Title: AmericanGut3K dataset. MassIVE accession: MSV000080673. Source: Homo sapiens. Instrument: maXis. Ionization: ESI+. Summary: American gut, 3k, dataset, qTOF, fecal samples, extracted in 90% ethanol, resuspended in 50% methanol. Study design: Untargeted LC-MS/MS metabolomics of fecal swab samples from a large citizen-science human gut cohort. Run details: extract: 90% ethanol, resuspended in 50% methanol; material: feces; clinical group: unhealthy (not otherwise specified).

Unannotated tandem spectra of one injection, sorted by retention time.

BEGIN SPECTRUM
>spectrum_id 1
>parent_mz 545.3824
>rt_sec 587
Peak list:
(137.0582, 45)
(163.0329, 39)
(265.2045, 36)
(266.2556, 36)
(277.1018, 38)
(298.3516, 39)
(343.1314, 55)
(405.3598, 44)
(411.2720, 36)
(479.3270, 100)
(526.5248, 39)
(542.3671, 39)
(542.8507, 38)
(543.3853, 68)
END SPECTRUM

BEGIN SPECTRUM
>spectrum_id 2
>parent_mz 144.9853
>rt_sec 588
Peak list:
(121.9157, 5)
(121.9664, 100)
(131.9597, 23)
END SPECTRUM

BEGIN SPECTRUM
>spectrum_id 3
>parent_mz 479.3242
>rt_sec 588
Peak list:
(98.9850, 30)
(124.9344, 8)
(227.0828, 7)
(235.0392, 8)
(270.3151, 8)
(311.1343, 7)
(393.7573, 7)
(419.2404, 7)
(421.2743, 8)
(435.3608, 19)
(443.2953, 7)
(476.2838, 7)
(476.5753, 8)
(479.3243, 100)
END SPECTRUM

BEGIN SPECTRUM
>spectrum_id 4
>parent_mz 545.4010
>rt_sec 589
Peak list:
(138.9671, 9)
(169.9673, 10)
(181.0411, 10)
(196.1348, 8)
(216.1334, 8)
(307.7021, 9)
(315.1913, 14)
(415.3168, 8)
(487.4528, 8)
(499.3525, 10)
(542.4553, 13)
(542.5422, 12)
(543.3834, 29)
(545.4016, 100)
END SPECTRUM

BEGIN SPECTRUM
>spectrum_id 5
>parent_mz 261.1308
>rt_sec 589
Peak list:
(90.9757, 3)
(133.9828, 4)
(172.0410, 3)
(174.0279, 4)
(207.9229, 3)
(261.1303, 100)
END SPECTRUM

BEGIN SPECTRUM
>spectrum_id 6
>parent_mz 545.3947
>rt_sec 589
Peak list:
(162.0530, 5)
(203.1267, 6)
(204.9840, 10)
(273.1130, 7)
(274.9689, 5)
(312.1382, 4)
(337.7124, 5)
(360.7507, 5)
(396.2568, 6)
(479.3235, 26)
(526.3187, 5)
(542.4450, 7)
(543.3813, 10)
(545.3994, 100)
END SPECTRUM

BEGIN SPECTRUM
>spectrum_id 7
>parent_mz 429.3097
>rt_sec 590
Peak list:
(90.9777, 6)
(133.0858, 10)
(144.0749, 5)
(167.0717, 5)
(171.1354, 6)
(195.1389, 6)
(261.9600, 6)
(277.1646, 9)
(311.2865, 6)
(321.7783, 11)
(371.1515, 6)
(383.2708, 6)
(413.9211, 5)
(427.3042, 100)
END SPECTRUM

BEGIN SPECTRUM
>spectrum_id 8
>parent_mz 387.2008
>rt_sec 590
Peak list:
(161.9693, 7)
(295.1874, 4)
(296.3297, 5)
(327.1999, 8)
(337.1601, 6)
(342.1834, 8)
(360.1350, 5)
(371.1449, 4)
(382.9409, 5)
(385.2126, 6)
(385.2543, 42)
(385.2870, 41)
(385.3812, 5)
(387.1971, 100)
END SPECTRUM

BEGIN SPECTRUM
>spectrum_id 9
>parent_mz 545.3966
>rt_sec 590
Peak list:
(86.1074, 8)
(87.0454, 9)
(102.0661, 6)
(113.0681, 5)
(117.0917, 6)
(180.1015, 5)
(215.1371, 6)
(233.0686, 5)
(256.1176, 5)
(479.3191, 20)
(542.8730, 7)
(543.3519, 5)
(543.3924, 13)
(545.3985, 100)
END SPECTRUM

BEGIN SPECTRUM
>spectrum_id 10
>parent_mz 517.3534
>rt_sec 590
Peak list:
(190.8969, 5)
(193.0747, 5)
(226.9426, 7)
(249.9600, 5)
(276.0457, 3)
(289.1537, 3)
(295.1007, 6)
(359.2421, 4)
(450.4553, 4)
(451.0222, 6)
(479.3286, 6)
(514.4431, 8)
(515.2713, 3)
(515.3574, 100)
END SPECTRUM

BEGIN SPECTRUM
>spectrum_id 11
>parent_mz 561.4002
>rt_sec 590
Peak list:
(172.0050, 6)
(282.2798, 9)
(310.3171, 14)
(349.2642, 7)
(479.3352, 7)
(515.3295, 10)
(516.3291, 12)
(530.0885, 9)
(536.8632, 8)
(558.3608, 7)
(559.2940, 8)
(559.3829, 100)
(559.5144, 23)
(561.3953, 86)
END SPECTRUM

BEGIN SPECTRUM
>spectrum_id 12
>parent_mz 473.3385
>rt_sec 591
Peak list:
(80.9470, 7)
(98.9838, 15)
(109.1032, 6)
(232.2110, 5)
(247.0422, 6)
(259.9286, 5)
(267.1807, 4)
(291.0259, 4)
(346.7872, 7)
(417.2702, 6)
(419.2361, 8)
(470.4691, 6)
(471.3278, 91)
(473.3436, 100)
END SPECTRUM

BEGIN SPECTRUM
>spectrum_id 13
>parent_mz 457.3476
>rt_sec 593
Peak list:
(153.0024, 4)
(161.0965, 4)
(195.0963, 5)
(206.0162, 5)
(218.9200, 6)
(260.8449, 5)
(271.1103, 4)
(285.1005, 5)
(337.1096, 4)
(372.1266, 4)
(454.4251, 4)
(455.3307, 5)
(455.3827, 5)
(457.3454, 100)
END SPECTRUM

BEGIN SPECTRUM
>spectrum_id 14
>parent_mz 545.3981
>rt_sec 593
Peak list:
(95.0872, 7)
(146.0663, 5)
(189.0482, 10)
(272.9469, 5)
(283.2636, 8)
(311.2957, 4)
(342.3014, 5)
(359.2290, 6)
(457.3486, 6)
(479.3290, 7)
(480.3210, 7)
(541.4445, 6)
(543.3859, 11)
(545.4008, 100)
END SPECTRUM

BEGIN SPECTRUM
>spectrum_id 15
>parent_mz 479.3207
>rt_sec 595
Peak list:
(87.0458, 6)
(98.9855, 3)
(124.9398, 2)
(142.9484, 3)
(184.9874, 4)
(194.0642, 2)
(288.9192, 3)
(311.1395, 7)
(365.0916, 2)
(401.1852, 3)
(465.3879, 3)
(476.2302, 2)
(476.4270, 3)
(479.3239, 100)
END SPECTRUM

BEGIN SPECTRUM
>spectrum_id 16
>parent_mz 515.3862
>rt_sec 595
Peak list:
(89.0568, 56)
(169.0534, 54)
(189.1032, 54)
(191.0802, 56)
(257.0915, 58)
(279.2272, 60)
(407.1540, 65)
(411.3071, 79)
(432.2177, 73)
(470.1638, 65)
(512.4000, 69)
(512.5054, 56)
(513.3343, 100)
(513.3690, 71)
END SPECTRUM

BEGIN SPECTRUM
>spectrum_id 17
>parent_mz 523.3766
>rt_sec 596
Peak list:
(87.0548, 51)
(200.1214, 39)
(207.1272, 42)
(218.9230, 40)
(307.2099, 60)
(311.2969, 59)
(339.2294, 43)
(385.2047, 41)
(449.0053, 48)
(457.3316, 56)
(479.3181, 85)
(480.3126, 78)
(520.5819, 97)
(523.3809, 100)
END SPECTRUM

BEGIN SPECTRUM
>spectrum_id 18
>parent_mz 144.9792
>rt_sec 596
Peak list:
(121.9661, 100)
(122.9630, 4)
(123.9665, 4)
(131.9592, 28)
(135.9704, 4)
(144.9816, 45)
END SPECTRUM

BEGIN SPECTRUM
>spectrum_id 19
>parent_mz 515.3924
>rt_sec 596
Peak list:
(80.9495, 45)
(100.1137, 42)
(150.0557, 43)
(151.1087, 37)
(189.0201, 38)
(391.1724, 50)
(395.2289, 51)
(429.8904, 46)
(481.2542, 38)
(495.3970, 46)
(496.4058, 50)
(512.4963, 62)
(513.4189, 100)
(513.5067, 49)
END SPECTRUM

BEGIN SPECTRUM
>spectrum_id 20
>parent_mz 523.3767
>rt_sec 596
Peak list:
(99.0849, 20)
(99.1236, 22)
(190.8994, 27)
(227.1974, 17)
(290.8730, 17)
(304.0248, 20)
(311.2970, 22)
(459.3277, 20)
(479.3193, 73)
(520.5106, 23)
(521.3079, 24)
(521.3395, 19)
(521.5777, 23)
(523.3782, 100)
END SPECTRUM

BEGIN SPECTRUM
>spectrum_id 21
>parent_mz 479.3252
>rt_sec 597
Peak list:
(98.9824, 14)
(124.9367, 9)
(164.9913, 4)
(200.2016, 4)
(201.0793, 3)
(244.0792, 4)
(296.9837, 4)
(311.1363, 15)
(366.9605, 4)
(405.2000, 4)
(420.3094, 3)
(435.3569, 5)
(477.2823, 3)
(479.3229, 100)
END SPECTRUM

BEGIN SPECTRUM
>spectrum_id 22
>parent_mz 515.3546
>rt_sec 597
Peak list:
(90.0920, 7)
(162.0472, 6)
(190.9050, 8)
(243.1032, 6)
(244.2023, 7)
(257.2558, 6)
(257.2740, 6)
(272.1040, 7)
(277.6986, 6)
(512.4598, 6)
(512.4966, 10)
(513.3720, 9)
(513.5118, 13)
(515.3591, 100)
END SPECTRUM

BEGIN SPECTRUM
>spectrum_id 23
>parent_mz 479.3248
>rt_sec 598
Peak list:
(98.9836, 15)
(116.9636, 4)
(132.0392, 4)
(141.9749, 5)
(199.1261, 5)
(254.0992, 4)
(311.1324, 6)
(311.1530, 6)
(365.1743, 4)
(393.2073, 5)
(476.3216, 6)
(477.1340, 5)
(477.3094, 8)
(479.3224, 100)
END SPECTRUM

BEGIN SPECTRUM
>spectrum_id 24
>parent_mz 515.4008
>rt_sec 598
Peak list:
(129.0409, 44)
(180.9795, 49)
(262.7791, 43)
(273.1150, 39)
(386.7843, 66)
(461.2956, 54)
(469.3276, 100)
(495.3740, 62)
(500.4290, 52)
(512.3673, 59)
(512.5050, 39)
(513.1028, 43)
(513.3127, 39)
(513.8273, 43)
END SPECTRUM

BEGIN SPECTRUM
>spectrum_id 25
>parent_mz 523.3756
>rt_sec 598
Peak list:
(110.1415, 17)
(124.9405, 18)
(209.0837, 21)
(264.2689, 18)
(271.1483, 17)
(321.1219, 24)
(337.7105, 15)
(359.2224, 16)
(435.3316, 17)
(465.9980, 19)
(479.3344, 47)
(521.3060, 39)
(521.5950, 22)
(523.3765, 100)
END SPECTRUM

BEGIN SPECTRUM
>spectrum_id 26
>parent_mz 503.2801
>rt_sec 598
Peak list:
(89.0567, 3)
(337.2136, 3)
(371.1649, 4)
(399.2326, 5)
(405.2224, 7)
(413.2780, 4)
(419.2220, 3)
(445.3156, 3)
(457.2798, 6)
(458.2827, 6)
(459.2926, 4)
(469.1021, 4)
(501.3705, 42)
(503.2812, 100)
END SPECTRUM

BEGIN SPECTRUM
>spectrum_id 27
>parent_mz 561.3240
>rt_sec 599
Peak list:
(109.1047, 4)
(127.0775, 5)
(158.9640, 4)
(165.0846, 5)
(193.7845, 5)
(221.2170, 4)
(515.3242, 6)
(516.3181, 6)
(517.0157, 4)
(558.3867, 6)
(558.8913, 5)
(559.3881, 75)
(559.5276, 9)
(561.3240, 100)
END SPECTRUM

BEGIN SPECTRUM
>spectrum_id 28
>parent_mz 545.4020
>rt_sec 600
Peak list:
(110.0690, 7)
(158.0887, 8)
(189.0485, 6)
(199.0683, 7)
(208.8951, 9)
(225.0367, 6)
(298.3150, 6)
(340.2650, 8)
(401.3026, 8)
(459.1766, 6)
(479.3304, 22)
(542.2966, 8)
(543.3957, 19)
(545.4067, 100)
END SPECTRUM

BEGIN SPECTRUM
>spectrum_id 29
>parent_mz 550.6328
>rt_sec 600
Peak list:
(157.1236, 6)
(276.8880, 5)
(298.3479, 10)
(312.9087, 6)
(369.2211, 7)
(383.0820, 6)
(479.3335, 21)
(543.3677, 5)
(547.3456, 13)
(547.3869, 16)
(548.3012, 6)
(548.3609, 7)
(548.4682, 8)
(550.6254, 100)
END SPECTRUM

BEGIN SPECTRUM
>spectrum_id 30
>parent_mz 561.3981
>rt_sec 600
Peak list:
(124.0899, 4)
(165.0878, 4)
(267.2792, 4)
(310.3116, 5)
(457.2628, 5)
(479.2591, 4)
(479.3243, 6)
(516.3309, 5)
(558.4542, 6)
(559.1638, 4)
(559.3776, 74)
(559.5144, 10)
(559.8700, 5)
(561.3980, 100)
END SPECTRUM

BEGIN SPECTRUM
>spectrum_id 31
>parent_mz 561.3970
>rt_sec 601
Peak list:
(89.0602, 3)
(124.0873, 3)
(195.1723, 3)
(281.2939, 3)
(282.2723, 4)
(310.3071, 3)
(347.1808, 4)
(515.3248, 4)
(559.2461, 6)
(559.3815, 51)
(559.4155, 40)
(559.5261, 6)
(559.8694, 4)
(561.3969, 100)
END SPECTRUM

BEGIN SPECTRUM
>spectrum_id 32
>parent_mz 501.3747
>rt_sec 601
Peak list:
(145.0918, 7)
(203.1384, 8)
(242.0518, 8)
(243.0339, 8)
(299.1534, 11)
(319.1412, 7)
(376.9042, 7)
(457.2776, 10)
(475.3244, 7)
(499.2849, 10)
(499.3238, 9)
(499.3546, 18)
(499.4529, 9)
(501.3736, 100)
END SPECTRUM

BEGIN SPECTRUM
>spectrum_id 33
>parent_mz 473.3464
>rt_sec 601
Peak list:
(98.9855, 8)
(162.9916, 3)
(231.1585, 4)
(237.0961, 4)
(245.1170, 3)
(268.0415, 2)
(306.1176, 3)
(351.7037, 2)
(360.0471, 4)
(415.2670, 4)
(432.9950, 4)
(469.7227, 3)
(471.3550, 28)
(473.3432, 100)
END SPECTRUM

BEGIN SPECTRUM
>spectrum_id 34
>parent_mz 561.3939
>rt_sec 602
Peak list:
(124.0871, 12)
(165.0890, 9)
(183.0620, 6)
(258.1640, 5)
(457.2751, 5)
(491.3161, 6)
(515.3095, 5)
(541.4247, 4)
(558.3704, 4)
(559.3120, 9)
(559.3811, 91)
(559.5157, 16)
(559.8676, 7)
(561.3982, 100)
END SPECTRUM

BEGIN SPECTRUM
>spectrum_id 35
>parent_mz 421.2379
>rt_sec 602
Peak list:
(90.9795, 6)
(123.0416, 6)
(146.9840, 10)
(203.1262, 5)
(221.0500, 4)
(223.1230, 7)
(253.1046, 4)
(282.9881, 5)
(321.1397, 29)
(339.0404, 5)
(352.0721, 4)
(419.2255, 7)
(419.2753, 9)
(421.2342, 100)
END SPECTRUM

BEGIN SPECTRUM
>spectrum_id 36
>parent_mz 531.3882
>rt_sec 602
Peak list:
(105.0689, 8)
(158.1062, 7)
(187.0994, 8)
(227.1653, 8)
(239.1537, 10)
(283.2683, 11)
(285.1581, 7)
(293.0636, 7)
(365.1151, 10)
(529.2916, 9)
(529.3294, 8)
(529.4011, 19)
(529.6595, 12)
(531.3882, 100)
END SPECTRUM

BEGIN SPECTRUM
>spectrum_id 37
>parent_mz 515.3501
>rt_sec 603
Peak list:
(144.0715, 6)
(166.0806, 6)
(243.1076, 6)
(273.2416, 4)
(283.2574, 8)
(427.2385, 4)
(469.3218, 6)
(472.9342, 4)
(476.4524, 7)
(496.4043, 8)
(498.3554, 5)
(512.3312, 6)
(513.3523, 4)
(515.3548, 100)
END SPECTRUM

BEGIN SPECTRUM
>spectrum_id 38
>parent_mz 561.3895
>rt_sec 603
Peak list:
(142.9394, 6)
(165.0944, 13)
(275.2803, 6)
(399.7745, 7)
(457.2714, 9)
(515.3224, 23)
(516.3179, 8)
(558.4373, 7)
(559.2830, 6)
(559.3828, 80)
(559.4158, 52)
(559.5134, 18)
(559.7719, 6)
(561.3937, 100)
END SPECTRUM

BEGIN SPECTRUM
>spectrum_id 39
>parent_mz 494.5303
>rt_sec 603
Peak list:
(97.0733, 62)
(98.9813, 90)
(115.0704, 56)
(159.9663, 66)
(162.0392, 76)
(242.2811, 88)
(256.2172, 72)
(270.3236, 70)
(284.2549, 68)
(285.2983, 56)
(311.7903, 60)
(367.1512, 62)
(368.8243, 100)
(459.7716, 62)
END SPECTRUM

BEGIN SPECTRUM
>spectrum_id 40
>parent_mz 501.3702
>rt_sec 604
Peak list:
(87.0404, 8)
(101.1023, 5)
(305.1231, 5)
(352.7438, 4)
(410.2690, 4)
(416.9821, 4)
(438.9532, 4)
(457.3470, 8)
(458.3488, 10)
(485.3493, 4)
(493.8450, 4)
(498.3290, 6)
(499.3451, 12)
(501.3716, 100)
END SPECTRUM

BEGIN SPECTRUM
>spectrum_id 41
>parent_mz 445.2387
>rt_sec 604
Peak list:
(82.9427, 7)
(90.9790, 5)
(95.0876, 5)
(140.0677, 4)
(294.9890, 5)
(341.1881, 5)
(379.0242, 7)
(389.6923, 6)
(399.2512, 5)
(420.0588, 6)
(443.1358, 7)
(443.2975, 22)
(443.3332, 69)
(445.2400, 100)
END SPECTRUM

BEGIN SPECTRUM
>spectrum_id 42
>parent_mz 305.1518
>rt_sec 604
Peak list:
(80.0504, 8)
(212.2360, 14)
(220.9052, 6)
(238.1031, 7)
(245.1773, 4)
(303.1330, 14)
(303.3104, 7)
(305.1560, 100)
END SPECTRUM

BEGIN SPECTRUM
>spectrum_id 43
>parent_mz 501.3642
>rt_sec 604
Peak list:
(87.0437, 10)
(199.1709, 6)
(201.1664, 8)
(205.0409, 7)
(284.2643, 7)
(383.2043, 6)
(399.2236, 6)
(457.2801, 8)
(457.3334, 6)
(458.3347, 9)
(498.4515, 7)
(499.3616, 6)
(499.4240, 6)
(501.3706, 100)
END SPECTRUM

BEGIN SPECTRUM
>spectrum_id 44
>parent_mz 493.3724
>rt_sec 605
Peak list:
(147.0235, 38)
(158.9682, 45)
(173.0711, 42)
(267.1698, 37)
(283.2647, 100)
(285.6850, 45)
(296.8206, 39)
(308.7223, 42)
(329.2167, 44)
(366.1676, 46)
(437.2124, 44)
(490.2847, 54)
(491.3152, 38)
(493.3685, 99)
END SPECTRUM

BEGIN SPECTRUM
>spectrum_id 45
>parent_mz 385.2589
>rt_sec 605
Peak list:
(98.9116, 21)
(116.9961, 26)
(142.9379, 21)
(216.9146, 28)
(283.1502, 22)
(296.3446, 28)
(317.1428, 21)
(317.9234, 56)
(323.2267, 23)
(338.1562, 19)
(338.3509, 42)
(383.2773, 35)
(383.3161, 33)
(385.2623, 100)
END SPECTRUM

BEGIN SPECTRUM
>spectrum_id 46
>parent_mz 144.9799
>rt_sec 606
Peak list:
(121.9323, 3)
(121.9656, 100)
(131.9619, 35)
(144.9817, 28)
END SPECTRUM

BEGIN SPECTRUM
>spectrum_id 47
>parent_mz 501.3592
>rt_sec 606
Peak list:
(85.1011, 72)
(87.0455, 55)
(101.0695, 52)
(205.0393, 40)
(217.0383, 36)
(221.1499, 35)
(233.0612, 37)
(283.2535, 35)
(311.3033, 32)
(315.0874, 37)
(457.2759, 63)
(498.2400, 65)
(499.3203, 47)
(499.3672, 100)
END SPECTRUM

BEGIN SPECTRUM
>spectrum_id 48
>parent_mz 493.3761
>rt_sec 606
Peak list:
(89.0602, 45)
(98.9861, 40)
(126.1630, 42)
(166.0852, 44)
(242.2614, 42)
(267.1388, 44)
(270.3008, 40)
(283.2632, 49)
(285.2222, 38)
(332.8306, 36)
(489.8002, 38)
(490.8119, 46)
(491.2873, 49)
(493.3758, 100)
END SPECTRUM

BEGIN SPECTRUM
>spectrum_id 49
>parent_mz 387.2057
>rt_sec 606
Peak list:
(82.9454, 10)
(191.0779, 13)
(215.1057, 10)
(243.0652, 11)
(302.9380, 10)
(332.4012, 16)
(339.3346, 13)
(341.1958, 17)
(342.1909, 14)
(377.7720, 14)
(385.1757, 30)
(385.2517, 100)
(385.2870, 31)
(385.3453, 14)
END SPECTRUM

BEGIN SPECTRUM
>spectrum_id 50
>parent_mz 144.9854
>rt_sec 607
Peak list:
(121.9650, 100)
(122.9578, 3)
(122.9946, 2)
(123.9609, 4)
(131.9621, 29)
(144.9823, 25)
END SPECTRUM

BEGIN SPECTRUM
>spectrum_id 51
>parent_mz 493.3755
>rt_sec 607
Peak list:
(80.9466, 18)
(90.9776, 26)
(96.9196, 20)
(251.0719, 19)
(307.2085, 24)
(311.2907, 22)
(433.4160, 32)
(437.2191, 26)
(452.1594, 19)
(453.3282, 18)
(462.5016, 23)
(469.7368, 19)
(491.3094, 19)
(493.3763, 100)
END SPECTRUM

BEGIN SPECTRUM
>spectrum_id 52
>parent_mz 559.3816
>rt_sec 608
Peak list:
(133.0895, 51)
(255.1621, 49)
(318.0251, 43)
(349.0756, 48)
(433.2662, 45)
(473.2960, 49)
(515.3177, 55)
(532.3710, 48)
(542.4390, 49)
(556.3615, 97)
(556.4412, 100)
(557.3145, 60)
(557.3863, 73)
(557.5324, 93)
END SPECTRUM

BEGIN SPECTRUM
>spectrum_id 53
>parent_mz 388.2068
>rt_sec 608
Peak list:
(82.9436, 14)
(89.0580, 20)
(133.0834, 15)
(182.0840, 19)
(215.0915, 17)
(222.0450, 15)
(294.1771, 22)
(325.1193, 15)
(341.1882, 43)
(342.1967, 18)
(343.1935, 20)
(371.2279, 30)
(386.2603, 100)
(386.2932, 27)
END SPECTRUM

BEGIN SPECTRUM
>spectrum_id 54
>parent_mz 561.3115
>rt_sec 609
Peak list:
(103.0379, 6)
(150.0996, 6)
(266.2703, 6)
(283.2086, 6)
(310.3062, 6)
(394.9324, 7)
(395.0013, 6)
(457.2735, 9)
(491.3265, 12)
(515.3218, 6)
(516.3183, 14)
(541.5311, 6)
(559.3852, 100)
(559.5184, 30)
END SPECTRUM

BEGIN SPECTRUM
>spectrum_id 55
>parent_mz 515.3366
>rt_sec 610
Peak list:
(89.0598, 58)
(176.0377, 53)
(305.1342, 49)
(330.2193, 84)
(368.2698, 78)
(423.2219, 58)
(427.2731, 60)
(473.2945, 58)
(495.3951, 49)
(503.3807, 69)
(512.3329, 64)
(512.4247, 100)
(513.3427, 62)
(513.5163, 58)
END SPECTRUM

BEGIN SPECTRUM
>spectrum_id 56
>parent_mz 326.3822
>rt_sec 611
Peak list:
(90.9781, 33)
(93.0681, 5)
(107.9613, 5)
(158.9532, 4)
(185.2080, 3)
(186.2200, 14)
(191.9021, 5)
(230.8724, 4)
(270.2395, 6)
(287.9113, 9)
(326.3781, 100)
END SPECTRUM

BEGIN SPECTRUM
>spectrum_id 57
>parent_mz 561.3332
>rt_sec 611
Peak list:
(118.0890, 5)
(151.0847, 6)
(218.0868, 6)
(226.9417, 7)
(415.2345, 9)
(447.9779, 7)
(515.3097, 15)
(548.3428, 8)
(552.3933, 7)
(558.1716, 7)
(559.2372, 9)
(559.3813, 100)
(559.4155, 60)
(559.5154, 24)
END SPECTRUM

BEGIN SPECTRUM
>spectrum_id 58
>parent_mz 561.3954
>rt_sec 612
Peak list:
(165.0696, 5)
(205.8706, 5)
(253.2710, 6)
(282.2699, 5)
(479.3233, 7)
(515.3149, 8)
(517.3301, 6)
(558.4276, 6)
(559.2725, 6)
(559.3812, 81)
(559.4847, 5)
(559.5229, 17)
(559.8557, 7)
(561.3965, 100)
END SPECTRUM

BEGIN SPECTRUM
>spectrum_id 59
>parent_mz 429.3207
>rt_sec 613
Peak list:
(90.9769, 5)
(183.0575, 4)
(191.1101, 5)
(218.9139, 5)
(225.9985, 4)
(311.2966, 16)
(314.2226, 5)
(359.2336, 4)
(371.1618, 6)
(427.2190, 6)
(427.2574, 9)
(427.3025, 83)
(427.3402, 32)
(429.3163, 100)
END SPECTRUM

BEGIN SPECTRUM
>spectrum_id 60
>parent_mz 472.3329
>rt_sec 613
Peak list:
(98.9846, 18)
(141.0074, 20)
(170.9667, 20)
(213.1015, 17)
(283.2596, 37)
(327.1459, 18)
(393.1979, 22)
(395.2172, 18)
(396.2030, 16)
(431.3289, 23)
(469.2428, 24)
(469.2983, 16)
(469.3656, 21)
(472.3298, 100)
END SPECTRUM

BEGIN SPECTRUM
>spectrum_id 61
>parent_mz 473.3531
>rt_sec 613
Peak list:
(98.9851, 13)
(132.9846, 4)
(233.2224, 5)
(267.1459, 5)
(283.2628, 5)
(300.2359, 6)
(304.9758, 7)
(305.0628, 6)
(323.7430, 4)
(326.9806, 5)
(413.1068, 5)
(425.1759, 4)
(471.2204, 5)
(471.3282, 100)
END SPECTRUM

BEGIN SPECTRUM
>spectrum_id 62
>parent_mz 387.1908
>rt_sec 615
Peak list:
(80.9476, 12)
(90.9747, 11)
(180.9142, 9)
(181.9434, 11)
(205.1869, 9)
(248.0506, 8)
(284.1611, 11)
(296.1140, 13)
(296.3364, 9)
(318.1924, 9)
(341.1996, 36)
(341.2394, 10)
(385.2635, 78)
(385.2909, 100)
END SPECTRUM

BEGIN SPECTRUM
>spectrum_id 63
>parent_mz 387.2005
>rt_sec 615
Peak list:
(91.0558, 7)
(177.1071, 9)
(233.1055, 7)
(304.9664, 5)
(316.9824, 5)
(324.3333, 12)
(327.1490, 7)
(338.3954, 7)
(341.1894, 23)
(341.2529, 5)
(384.9682, 7)
(385.2629, 32)
(385.2878, 39)
(387.2007, 100)
END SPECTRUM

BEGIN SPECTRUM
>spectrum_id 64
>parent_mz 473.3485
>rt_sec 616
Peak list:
(136.9314, 4)
(239.1128, 5)
(283.2713, 9)
(332.1641, 5)
(334.9587, 4)
(337.0694, 4)
(340.9106, 5)
(341.1329, 4)
(347.2600, 4)
(363.9755, 4)
(445.0903, 5)
(470.8339, 6)
(471.3344, 58)
(473.3453, 100)
END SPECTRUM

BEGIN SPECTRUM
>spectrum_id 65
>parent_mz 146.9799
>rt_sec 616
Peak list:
(121.9583, 4)
(123.9637, 100)
(124.9660, 5)
(133.9590, 10)
(135.9688, 5)
(146.9805, 27)
END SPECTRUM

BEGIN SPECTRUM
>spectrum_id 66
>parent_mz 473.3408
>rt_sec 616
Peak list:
(80.9470, 5)
(98.9832, 10)
(137.0976, 5)
(173.0635, 5)
(191.0773, 6)
(192.0797, 6)
(289.1368, 5)
(412.2196, 5)
(441.4370, 5)
(442.2347, 5)
(453.3820, 6)
(470.3553, 6)
(471.3360, 91)
(473.3447, 100)
END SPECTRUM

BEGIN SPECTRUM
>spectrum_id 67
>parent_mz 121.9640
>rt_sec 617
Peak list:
(81.0434, 6)
(121.9651, 100)
END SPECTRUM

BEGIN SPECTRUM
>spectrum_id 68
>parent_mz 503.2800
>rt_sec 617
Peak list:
(180.9880, 4)
(203.1002, 6)
(241.0463, 4)
(329.2202, 4)
(338.1588, 5)
(365.1504, 6)
(365.1899, 4)
(457.2371, 4)
(457.2779, 8)
(459.2815, 4)
(500.3558, 4)
(500.3871, 5)
(501.3735, 59)
(503.2852, 100)
END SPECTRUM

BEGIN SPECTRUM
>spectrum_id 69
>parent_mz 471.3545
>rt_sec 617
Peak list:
(138.0639, 67)
(161.0950, 73)
(195.0682, 73)
(217.0785, 67)
(243.0688, 73)
(263.1863, 85)
(277.2051, 76)
(283.2570, 67)
(311.2973, 94)
(369.2949, 73)
(383.3064, 100)
(427.9497, 67)
(468.5471, 76)
(469.4599, 76)
END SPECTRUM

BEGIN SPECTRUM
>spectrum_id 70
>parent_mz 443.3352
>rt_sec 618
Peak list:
(83.0491, 7)
(191.0731, 8)
(207.0034, 10)
(259.0748, 7)
(271.2574, 7)
(273.9425, 7)
(353.2299, 8)
(360.7742, 7)
(372.9533, 11)
(399.2334, 21)
(401.0094, 9)
(424.3633, 7)
(441.3028, 15)
(443.3331, 100)
END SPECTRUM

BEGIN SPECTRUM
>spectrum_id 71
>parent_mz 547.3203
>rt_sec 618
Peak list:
(82.9459, 9)
(121.0949, 9)
(158.9866, 8)
(245.0458, 9)
(284.7991, 13)
(323.2561, 8)
(385.0792, 9)
(434.2386, 8)
(435.2511, 10)
(479.3182, 27)
(480.3206, 15)
(510.9689, 8)
(545.3207, 9)
(545.4041, 100)
END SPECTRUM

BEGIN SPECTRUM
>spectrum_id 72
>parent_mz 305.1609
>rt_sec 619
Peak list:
(216.8941, 4)
(252.8913, 4)
(259.0258, 6)
(266.0328, 7)
(303.1237, 8)
(305.1581, 100)
END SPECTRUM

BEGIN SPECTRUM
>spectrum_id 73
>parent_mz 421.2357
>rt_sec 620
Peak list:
(146.9832, 18)
(160.9805, 5)
(169.0679, 5)
(195.1236, 5)
(203.0409, 5)
(205.1041, 5)
(214.0844, 5)
(295.8346, 5)
(298.2320, 5)
(321.1403, 10)
(418.9917, 7)
(419.2210, 6)
(419.2598, 10)
(421.2330, 100)
END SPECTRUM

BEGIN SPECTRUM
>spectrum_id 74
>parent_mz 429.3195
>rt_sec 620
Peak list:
(115.0677, 5)
(254.0237, 7)
(261.0419, 5)
(294.1058, 5)
(302.9693, 6)
(319.1917, 5)
(395.1673, 6)
(401.1297, 7)
(412.9807, 5)
(426.3548, 5)
(427.2032, 5)
(427.3045, 72)
(427.3479, 19)
(429.3167, 100)
END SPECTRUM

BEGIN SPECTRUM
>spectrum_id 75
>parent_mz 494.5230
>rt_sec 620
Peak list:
(90.9756, 12)
(98.9867, 13)
(158.9637, 27)
(177.1138, 13)
(275.0252, 14)
(283.1756, 17)
(379.0578, 17)
(435.3631, 18)
(475.3172, 15)
(476.2462, 12)
(479.2289, 13)
(489.7980, 13)
(492.8712, 13)
(494.5271, 100)
END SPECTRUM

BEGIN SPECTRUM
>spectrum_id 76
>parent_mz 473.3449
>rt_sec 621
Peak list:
(85.1031, 5)
(172.1422, 5)
(208.8905, 5)
(222.1352, 5)
(283.2587, 7)
(328.1151, 5)
(345.2513, 7)
(385.9080, 5)
(394.9910, 5)
(434.9614, 5)
(435.3630, 7)
(471.3289, 100)
(471.7885, 6)
(473.3419, 82)
END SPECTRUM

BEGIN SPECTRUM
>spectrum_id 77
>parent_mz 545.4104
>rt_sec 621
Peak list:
(101.0941, 31)
(142.9406, 24)
(153.0251, 26)
(185.0374, 31)
(203.0554, 24)
(206.8979, 42)
(336.9863, 40)
(341.0482, 31)
(345.2515, 24)
(396.7773, 23)
(479.3134, 67)
(479.3440, 90)
(523.8609, 27)
(543.3882, 100)
END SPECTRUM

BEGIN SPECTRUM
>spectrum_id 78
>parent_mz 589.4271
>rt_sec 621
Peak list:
(80.9510, 8)
(86.1061, 10)
(122.0721, 8)
(151.0720, 10)
(201.1142, 10)
(343.0653, 11)
(371.2359, 10)
(394.1656, 11)
(469.3326, 10)
(586.4147, 13)
(587.4119, 26)
(587.4943, 17)
(587.5568, 71)
(589.4313, 100)
END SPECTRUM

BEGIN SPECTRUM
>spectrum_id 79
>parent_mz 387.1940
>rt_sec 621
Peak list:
(80.9478, 3)
(82.9445, 4)
(190.9031, 3)
(220.9369, 3)
(220.9595, 3)
(252.9025, 3)
(270.0831, 3)
(300.9492, 3)
(341.1923, 5)
(368.2879, 3)
(385.1371, 4)
(385.2494, 15)
(385.2889, 61)
(387.1982, 100)
END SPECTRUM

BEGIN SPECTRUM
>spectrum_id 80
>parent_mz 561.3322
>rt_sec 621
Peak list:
(87.0392, 6)
(124.0875, 7)
(205.1246, 5)
(320.9316, 5)
(435.0986, 6)
(440.9998, 6)
(441.4354, 6)
(499.2464, 5)
(513.3705, 6)
(515.3119, 15)
(516.3101, 5)
(559.3926, 79)
(559.5123, 25)
(561.3242, 100)
END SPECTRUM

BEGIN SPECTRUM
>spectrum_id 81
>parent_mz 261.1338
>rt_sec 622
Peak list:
(90.9761, 2)
(100.9923, 3)
(259.1127, 3)
(259.1395, 3)
(261.1319, 100)
END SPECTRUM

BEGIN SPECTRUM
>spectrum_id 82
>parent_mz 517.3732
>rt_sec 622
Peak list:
(80.9498, 5)
(199.1046, 3)
(276.1856, 3)
(431.9268, 3)
(449.1909, 3)
(462.5638, 3)
(469.3111, 4)
(473.2972, 5)
(479.3171, 16)
(514.4044, 5)
(515.0718, 4)
(515.2494, 5)
(515.3560, 70)
(517.3718, 100)
END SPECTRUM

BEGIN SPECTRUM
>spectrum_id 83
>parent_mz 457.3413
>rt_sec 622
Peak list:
(165.0894, 33)
(173.1124, 64)
(220.9441, 33)
(258.2726, 52)
(278.1014, 34)
(283.2610, 39)
(332.9698, 33)
(344.3351, 58)
(347.1285, 38)
(385.3136, 33)
(385.7704, 38)
(386.1734, 39)
(436.3022, 41)
(455.3253, 100)
END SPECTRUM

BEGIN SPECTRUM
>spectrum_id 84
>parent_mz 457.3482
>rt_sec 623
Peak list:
(120.9671, 5)
(131.0370, 7)
(184.9946, 5)
(207.0060, 6)
(222.8766, 5)
(345.1760, 5)
(365.1428, 10)
(366.1525, 5)
(412.2717, 5)
(423.3316, 6)
(424.2525, 8)
(441.0886, 5)
(455.2029, 7)
(457.3523, 100)
END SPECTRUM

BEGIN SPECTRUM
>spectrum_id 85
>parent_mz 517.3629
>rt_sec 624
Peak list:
(116.0707, 7)
(125.0937, 7)
(133.0844, 7)
(175.0108, 7)
(226.9470, 8)
(266.1143, 7)
(305.1112, 7)
(337.2180, 8)
(411.2677, 7)
(441.2754, 7)
(478.9846, 6)
(479.3227, 10)
(514.8708, 7)
(515.3592, 100)
END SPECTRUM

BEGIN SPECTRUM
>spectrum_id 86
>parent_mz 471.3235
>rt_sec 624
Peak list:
(144.0726, 63)
(226.9491, 51)
(264.1918, 84)
(286.0807, 56)
(343.2167, 54)
(379.1845, 56)
(402.7018, 65)
(406.1713, 77)
(413.1997, 56)
(468.2932, 91)
(468.4625, 58)
(468.5385, 65)
(469.3142, 88)
(469.3896, 100)
END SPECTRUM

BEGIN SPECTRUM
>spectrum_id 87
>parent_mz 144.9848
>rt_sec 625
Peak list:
(103.9572, 2)
(121.9655, 100)
(122.9697, 3)
(131.9616, 32)
(144.9834, 34)
END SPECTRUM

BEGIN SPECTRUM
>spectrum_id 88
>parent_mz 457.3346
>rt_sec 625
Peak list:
(136.0047, 56)
(158.9692, 67)
(175.0793, 76)
(196.0845, 100)
(271.1060, 44)
(329.1705, 71)
(340.9973, 67)
(342.7580, 53)
(351.7701, 58)
(368.0040, 64)
(437.7976, 64)
(440.4384, 44)
(441.3211, 62)
(454.3392, 71)
END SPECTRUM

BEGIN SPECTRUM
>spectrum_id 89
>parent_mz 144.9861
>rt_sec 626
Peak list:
(103.9573, 4)
(108.9482, 2)
(121.9402, 3)
(121.9665, 100)
(123.9698, 4)
(131.9628, 17)
(132.9562, 2)
(133.9566, 3)
END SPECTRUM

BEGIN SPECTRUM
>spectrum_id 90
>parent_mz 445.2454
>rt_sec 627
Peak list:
(129.0370, 5)
(152.0744, 4)
(206.1079, 4)
(216.9281, 5)
(241.0388, 4)
(311.1172, 3)
(352.3858, 4)
(399.2288, 9)
(413.3035, 6)
(427.2096, 5)
(443.2592, 5)
(443.2958, 21)
(443.3366, 57)
(445.2393, 100)
END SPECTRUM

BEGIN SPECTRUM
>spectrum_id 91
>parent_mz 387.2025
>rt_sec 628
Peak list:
(80.9461, 6)
(90.9710, 5)
(217.1261, 5)
(219.0898, 5)
(252.1852, 5)
(257.1535, 5)
(269.1490, 4)
(341.1949, 21)
(361.0622, 7)
(362.0223, 3)
(371.2951, 3)
(385.2623, 44)
(385.2899, 33)
(387.1990, 100)
END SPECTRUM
